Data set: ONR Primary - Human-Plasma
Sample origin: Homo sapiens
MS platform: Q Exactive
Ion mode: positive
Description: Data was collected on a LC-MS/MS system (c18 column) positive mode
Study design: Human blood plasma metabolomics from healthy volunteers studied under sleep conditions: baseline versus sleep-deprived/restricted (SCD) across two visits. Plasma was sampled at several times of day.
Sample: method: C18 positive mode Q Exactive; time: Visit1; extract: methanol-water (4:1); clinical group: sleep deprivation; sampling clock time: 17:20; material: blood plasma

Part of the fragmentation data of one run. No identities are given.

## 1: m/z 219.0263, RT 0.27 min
peak_mz   Abundance
===================
62.9821   0.06
80.9479   0.04
82.9450   1.00
86.9929   0.04
90.9766   0.25
98.9751   0.05
116.9858  0.05
134.9965  0.04
159.0505  0.30
177.0610  0.24

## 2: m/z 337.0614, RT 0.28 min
peak_mz   Abundance
===================
62.9821   0.04
132.0031  0.17
138.0524  0.07
146.0186  0.05
175.0453  0.09
178.0084  0.06
203.0765  0.14
204.0242  0.28
217.0561  0.07
221.0875  0.05
233.0508  0.06
247.0661  0.07
279.0558  0.16
337.0613  1.00

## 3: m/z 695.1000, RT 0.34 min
peak_mz   Abundance
===================
61.0573   0.04
188.1472  0.05
199.9896  0.09
204.0255  0.09
269.0476  0.29
287.0617  0.07
315.0794  0.12
337.0612  1.00
359.0439  0.92
403.0073  0.29
491.1864  0.06

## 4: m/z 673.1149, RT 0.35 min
peak_mz   Abundance
===================
199.9905  0.10
203.0768  0.03
204.0243  0.09
315.0791  0.62
337.0613  1.00
338.0670  0.05
381.0253  0.27

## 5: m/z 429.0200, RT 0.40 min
peak_mz   Abundance
===================
56.9653   0.04
136.0617  0.04
164.0230  0.04
199.0749  0.10
217.0869  0.03
225.0544  0.25
243.0654  0.30
261.0750  0.04
269.0431  0.14
287.0541  0.60
305.0648  0.20
331.0441  1.00
349.0555  0.08

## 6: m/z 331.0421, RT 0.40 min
peak_mz   Abundance
===================
56.9652   0.44
125.1074  0.11
142.0172  0.09
164.0229  0.13
199.0753  0.22
201.0542  0.09
217.0857  0.10
225.0545  0.64
231.0648  0.09
243.0649  0.75
261.0753  0.13
269.0440  0.43
287.0543  1.00
305.0647  0.31

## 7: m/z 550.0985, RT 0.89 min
peak_mz   Abundance
===================
112.0989  0.04
146.0599  0.13
188.0704  1.00
189.0736  0.04
205.0974  0.22
302.0182  0.11

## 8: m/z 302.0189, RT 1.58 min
peak_mz   Abundance
===================
70.0653   0.28
72.9373   0.16
90.9478   0.06
99.0916   0.05
112.0994  1.00
114.9353  0.05
116.9507  0.05
125.9612  0.04
130.9659  0.05
156.0892  0.05
157.0066  0.04
243.0060  0.05
261.0157  0.05
302.0193  0.05

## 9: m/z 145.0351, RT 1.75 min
peak_mz   Abundance
===================
84.9597   0.18
97.0075   0.12
122.0191  1.00

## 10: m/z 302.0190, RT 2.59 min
peak_mz   Abundance
===================
55.9349   0.04
58.0654   0.04
70.0654   0.20
72.9372   0.04
90.9476   0.14
97.0759   0.05
112.0993  1.00
116.9507  0.13
130.9666  0.04
132.9455  0.05
132.9816  0.04
157.0063  0.05
243.0059  0.07
302.0201  0.07

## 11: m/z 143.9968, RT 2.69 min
peak_mz   Abundance
===================
56.9652   0.05
78.9972   0.04
79.0181   0.05
84.9598   1.00
97.0076   0.21
102.9702  0.21
120.0235  0.53
120.9807  0.13
121.9657  0.04
122.0192  0.89

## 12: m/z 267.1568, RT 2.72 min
peak_mz   Abundance
===================
110.0757  0.05
117.0574  0.26
143.0729  0.20
158.1327  0.05
225.9686  0.69
257.0002  0.05
267.1556  1.00

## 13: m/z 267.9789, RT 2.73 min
peak_mz   Abundance
===================
110.9252  0.07
117.0573  0.38
143.0730  0.17
185.1380  0.08
225.9684  1.00
232.2245  0.09
267.9792  0.17

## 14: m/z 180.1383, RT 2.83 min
peak_mz   Abundance
===================
56.9652   0.35
72.9375   0.02
97.9915   0.16
113.9644  0.02
116.0017  0.26
116.9719  0.16
119.0864  0.02
123.0675  0.02
134.0122  0.19
139.9883  0.02
148.9615  0.03
152.0233  0.03
156.9693  0.03
180.1381  1.00

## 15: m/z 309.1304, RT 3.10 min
peak_mz   Abundance
===================
114.0954  0.04
115.9858  0.04
290.1759  0.07
301.7304  0.05
309.1307  1.00

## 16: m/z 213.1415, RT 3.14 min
peak_mz   Abundance
===================
88.0757   0.11
88.8999   0.05
129.0476  0.11
131.9291  0.41
141.0007  0.07
145.0425  0.24
149.9403  1.00
173.0005  0.09
179.0990  0.08
197.1111  0.06
213.1420  0.85

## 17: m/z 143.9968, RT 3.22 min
peak_mz   Abundance
===================
84.9597   0.99
97.0076   0.23
102.0131  0.06
102.9702  0.23
120.0235  0.57
120.9806  0.12
121.9662  0.06
122.0191  1.00

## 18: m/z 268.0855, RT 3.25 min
peak_mz   Abundance
===================
100.0464  0.05
123.1110  0.05
126.0245  0.06
210.7974  0.05
227.0585  0.39
228.1484  0.05
229.7529  0.05
245.0695  1.00
263.0799  0.32

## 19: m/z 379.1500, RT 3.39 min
peak_mz   Abundance
===================
53.8936   0.02
200.1211  0.03
232.1702  0.03
343.1711  0.04
379.1489  1.00

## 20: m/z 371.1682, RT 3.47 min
peak_mz   Abundance
===================
141.0489  0.08
165.0734  0.07
371.1678  1.00

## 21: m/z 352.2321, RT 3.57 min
peak_mz   Abundance
===================
53.0418   0.05
192.0788  0.08
249.1931  0.31
292.1999  0.79
352.2323  1.00

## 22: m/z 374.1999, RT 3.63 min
peak_mz   Abundance
===================
108.9272  0.03
132.0112  0.15
270.1524  0.04
316.1584  0.44
333.0627  1.00
334.0650  0.13
374.2021  0.05

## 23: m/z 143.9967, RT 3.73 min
peak_mz   Abundance
===================
56.9653   0.05
60.9581   0.07
78.9972   0.05
79.0178   0.10
84.9598   0.84
88.0230   0.06
97.0077   0.22
102.9702  0.21
120.0236  0.56
120.9808  0.11
121.9660  0.06
122.0192  1.00

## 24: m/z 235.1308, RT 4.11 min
peak_mz   Abundance
===================
102.0551  0.08
121.9998  0.06
151.0754  0.12
159.9254  0.06
171.0338  0.06
189.0439  0.10
193.9291  0.09
211.9405  0.09
235.1308  1.00

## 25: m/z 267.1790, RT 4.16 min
peak_mz   Abundance
===================
83.0217   0.16
207.1469  0.27
225.1127  0.01
267.1789  1.00

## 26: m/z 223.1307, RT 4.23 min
peak_mz   Abundance
===================
66.0854   0.07
81.0697   0.09
95.0855   0.09
147.1164  0.08
166.1337  0.09
223.1312  1.00

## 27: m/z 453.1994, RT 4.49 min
peak_mz   Abundance
===================
52.3772   0.04
56.4617   0.05
62.5400   0.04
77.1058   0.04
167.7785  0.04
453.1965  1.00

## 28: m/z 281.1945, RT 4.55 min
peak_mz   Abundance
===================
83.0217   0.17
91.9090   0.04
221.1619  0.18
281.1950  1.00

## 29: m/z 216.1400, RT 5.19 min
peak_mz   Abundance
===================
92.9001   0.07
95.0858   0.06
132.1033  0.03
133.9265  0.35
151.9373  1.00
157.0256  0.05
169.9480  0.08
174.9524  0.07
216.1384  0.97

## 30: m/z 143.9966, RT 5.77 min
peak_mz   Abundance
===================
56.9651   0.08
60.9580   0.10
62.9294   0.17
70.0127   0.07
79.0180   0.62
84.9597   0.49
88.0231   0.52
97.0074   0.13
102.9702  0.13
103.9555  0.09
120.0235  0.19
120.9646  0.11
121.9660  1.00
122.0191  0.78

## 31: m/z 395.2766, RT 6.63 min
peak_mz   Abundance
===================
102.0837  0.02
139.8618  0.02
193.1761  0.02
251.8398  0.02
395.2773  1.00

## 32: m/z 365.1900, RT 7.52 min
peak_mz   Abundance
===================
52.9788   0.03
74.0201   0.04
95.0858   0.05
279.1047  0.08
281.1188  0.25
283.1349  0.07
299.1304  0.20
301.1451  1.00
302.1475  0.09
319.1559  0.89
320.1591  0.05
337.1667  0.07

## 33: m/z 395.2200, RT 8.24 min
peak_mz   Abundance
===================
116.9716  0.30
116.9842  0.12
131.0002  0.15
145.0157  0.34
158.9953  0.15
173.0108  0.55
174.9901  0.55
177.0061  0.50
185.0103  0.26
189.0056  0.77
203.0207  0.30
313.1659  0.37
331.1772  1.00
349.1881  0.44

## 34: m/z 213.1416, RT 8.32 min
peak_mz   Abundance
===================
90.9031   0.11
131.9298  0.35
145.0426  0.05
148.9438  0.10
149.9404  1.00
167.9510  0.07
172.9562  0.06
213.1411  0.14

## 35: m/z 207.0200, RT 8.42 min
peak_mz   Abundance
===================
80.9480   0.06
113.9637  0.04
115.9640  1.00
116.9718  0.04
133.9745  0.34
156.9907  0.05
165.9910  0.05
184.0016  0.11

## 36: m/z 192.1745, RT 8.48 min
peak_mz   Abundance
===================
63.0676   0.02
110.8720  0.02
110.9252  0.02
133.0648  0.02
146.9743  0.13
169.9903  0.14
192.1746  1.00

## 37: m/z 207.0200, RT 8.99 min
peak_mz   Abundance
===================
80.9479   0.03
113.9635  0.03
115.9640  1.00
116.9726  0.05
133.9745  0.35
156.9910  0.04
165.9910  0.06
184.0016  0.12

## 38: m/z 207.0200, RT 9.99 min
peak_mz   Abundance
===================
115.9640  1.00
116.9722  0.06
133.9745  0.36
156.9902  0.04
165.9910  0.06
184.0014  0.10

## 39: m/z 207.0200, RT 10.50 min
peak_mz   Abundance
===================
115.9641  1.00
116.9717  0.04
133.9747  0.38
156.9905  0.05
165.9913  0.07
184.0015  0.12

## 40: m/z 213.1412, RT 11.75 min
peak_mz   Abundance
===================
90.9033   0.07
129.0476  0.21
131.0271  0.03
131.9298  0.20
145.0427  0.36
147.0222  0.03
149.9403  0.67
167.9508  0.03
170.1900  0.02
172.9560  0.03
179.0997  0.06
195.1307  0.18
197.1104  0.09
213.1416  1.00

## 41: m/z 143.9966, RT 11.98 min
peak_mz   Abundance
===================
56.9652   0.15
60.9581   0.11
62.9294   0.13
70.0128   0.09
79.0180   0.90
84.9597   1.00
88.0231   0.64
97.0075   0.15
102.9702  0.25
120.0235  0.19
120.9650  0.27
120.9805  0.13
121.9660  0.75
122.0191  0.86

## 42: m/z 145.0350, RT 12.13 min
peak_mz   Abundance
===================
62.9294   0.12
84.9597   0.09
97.0076   0.10
103.9555  0.06
121.9660  0.60
122.0191  1.00
